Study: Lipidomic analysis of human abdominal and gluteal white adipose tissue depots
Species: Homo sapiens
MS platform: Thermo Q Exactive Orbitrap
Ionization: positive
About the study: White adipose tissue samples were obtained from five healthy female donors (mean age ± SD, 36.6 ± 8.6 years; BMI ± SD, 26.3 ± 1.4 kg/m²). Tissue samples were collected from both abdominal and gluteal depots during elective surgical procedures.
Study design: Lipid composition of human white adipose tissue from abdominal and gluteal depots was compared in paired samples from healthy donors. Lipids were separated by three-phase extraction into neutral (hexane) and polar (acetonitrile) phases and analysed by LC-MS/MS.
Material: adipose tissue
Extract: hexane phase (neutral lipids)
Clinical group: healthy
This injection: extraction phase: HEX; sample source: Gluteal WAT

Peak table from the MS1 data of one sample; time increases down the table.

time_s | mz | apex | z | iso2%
1960 | 718.8389 | 5.8e5 | - | -
1960 | 786.8263 | 4.4e5 | - | -
1960 | 854.8135 | 4.1e5 | - | -
1960 | 880.8230 | 2.9e5 | - | -
1960 | 257.1367 | 2.0e5 | - | -
1960 | 317.1155 | 1.9e5 | - | -
1960 | 257.1475 | 1.6e5 | - | -
1963 | 300.8960 | 1.3e6 | - | -
1963 | 436.8714 | 1.1e6 | - | -
1963 | 368.8835 | 1.1e6 | - | -
1963 | 504.8593 | 9.1e5 | - | -
1963 | 572.8468 | 7.2e5 | - | -
1963 | 640.8344 | 6.1e5 | - | -
1963 | 708.8217 | 5.1e5 | - | -
1963 | 776.8091 | 4.8e5 | - | -
1963 | 844.7960 | 3.8e5 | - | -
1963 | 399.1789 | 2.1e5 | - | -
1963 | 452.8455 | 1.2e5 | - | -
1966 | 476.9083 | 1.6e5 | - | -
1966 | 612.8831 | 1.4e5 | - | -
1966 | 680.8701 | 1.0e5 | - | -
1968 | 408.9205 | 2.0e5 | - | -
1968 | 544.8957 | 1.5e5 | - | -
1968 | 292.1719 | 1.0e5 | - | -
1968 | 252.1602 | 9.8e4 | - | -
1968 | 782.7677 | 9.4e4 | - | -
1968 | 748.8575 | 9.3e4 | - | -
1968 | 845.7454 | 4.8e4 | - | -
1968 | 293.1746 | 4.7e4 | - | -
1968 | 608.5272 | 4.3e4 | - | -
1971 | 272.9450 | 3.0e5 | - | -
1971 | 442.8281 | 2.6e5 | - | -
1971 | 510.8161 | 2.0e5 | - | -
1971 | 340.9300 | 1.6e5 | - | -
1971 | 578.8038 | 1.5e5 | - | -
1971 | 550.8528 | 1.2e5 | - | -
1971 | 254.1394 | 1.1e5 | - | -
1971 | 646.7896 | 1.1e5 | - | -
1971 | 629.4005 | 9.4e4 | - | -
1971 | 629.5992 | 8.5e4 | - | -
1971 | 620.5952 | 7.8e4 | - | -
1971 | 686.8273 | 7.4e4 | - | -
1971 | 647.0108 | 6.8e4 | - | -
1971 | 252.1237 | 6.2e4 | - | -
1974 | 306.8525 | 4.2e5 | - | -
1974 | 374.8401 | 2.7e5 | - | -
1974 | 492.8857 | 1.5e5 | - | -
1974 | 482.8653 | 1.1e5 | - | -
1974 | 560.8729 | 9.9e4 | - | -
1974 | 448.7846 | 9.3e4 | - | -
1974 | 673.6270 | 8.2e4 | - | -
1974 | 682.2317 | 8.0e4 | - | -
1974 | 673.4269 | 7.6e4 | - | -
1974 | 647.2116 | 7.3e4 | - | -
1974 | 655.8161 | 7.2e4 | - | -
1974 | 699.8422 | 7.0e4 | - | -
1974 | 488.8219 | 6.9e4 | - | -
1974 | 664.6208 | 6.7e4 | - | -
1974 | 656.0165 | 6.6e4 | - | -
1974 | 322.8265 | 6.5e4 | - | -
1974 | 593.7126 | 6.5e4 | - | -
1974 | 652.7477 | 6.1e4 | - | -
1974 | 826.5193 | 5.6e4 | - | -
1974 | 859.5383 | 5.5e4 | - | -
1974 | 664.4211 | 5.4e4 | - | -
1974 | 837.2743 | 4.5e4 | - | -
1974 | 810.7186 | 4.5e4 | - | -
1974 | 837.7380 | 3.9e4 | - | -
1977 | 284.8706 | 3.2e5 | - | -
1977 | 262.8886 | 2.4e5 | - | -
1977 | 424.8979 | 2.1e5 | - | -
1977 | 278.9016 | 1.5e5 | - | -
1977 | 498.8424 | 1.5e5 | - | -
1977 | 346.8893 | 1.4e5 | - | -
1977 | 404.8203 | 1.4e5 | - | -
1977 | 414.8776 | 1.3e5 | - | -
1977 | 426.8024 | 1.1e5 | - | -
1977 | 566.8299 | 1.0e5 | - | -
1977 | 634.8175 | 9.5e4 | - | -
1977 | 615.5584 | 7.7e4 | - | -
1977 | 572.7866 | 7.6e4 | - | -
1977 | 600.8832 | 7.4e4 | - | -
1977 | 420.8348 | 6.7e4 | - | -
1977 | 717.4531 | 6.4e4 | - | -
1977 | 691.0370 | 6.3e4 | - | -
1977 | 804.2545 | 4.7e4 | - | -
1977 | 261.0931 | 4.5e4 | - | -
1979 | 430.8546 | 2.0e5 | - | -
1979 | 436.8110 | 1.3e5 | - | -
1979 | 382.8381 | 1.3e5 | - | -
1979 | 352.8459 | 1.2e5 | - | -
1979 | 504.7988 | 9.9e4 | - | -
1979 | 593.5457 | 8.1e4 | - | -
1979 | 601.0504 | 7.5e4 | - | -
1979 | 608.2206 | 7.3e4 | 3 | -
1979 | 586.2077 | 7.1e4 | - | -
1979 | 664.8217 | 6.9e4 | - | -
1979 | 630.4015 | 6.9e4 | - | -
1979 | 637.7382 | 6.4e4 | - | -
1979 | 735.0634 | 5.8e4 | - | -
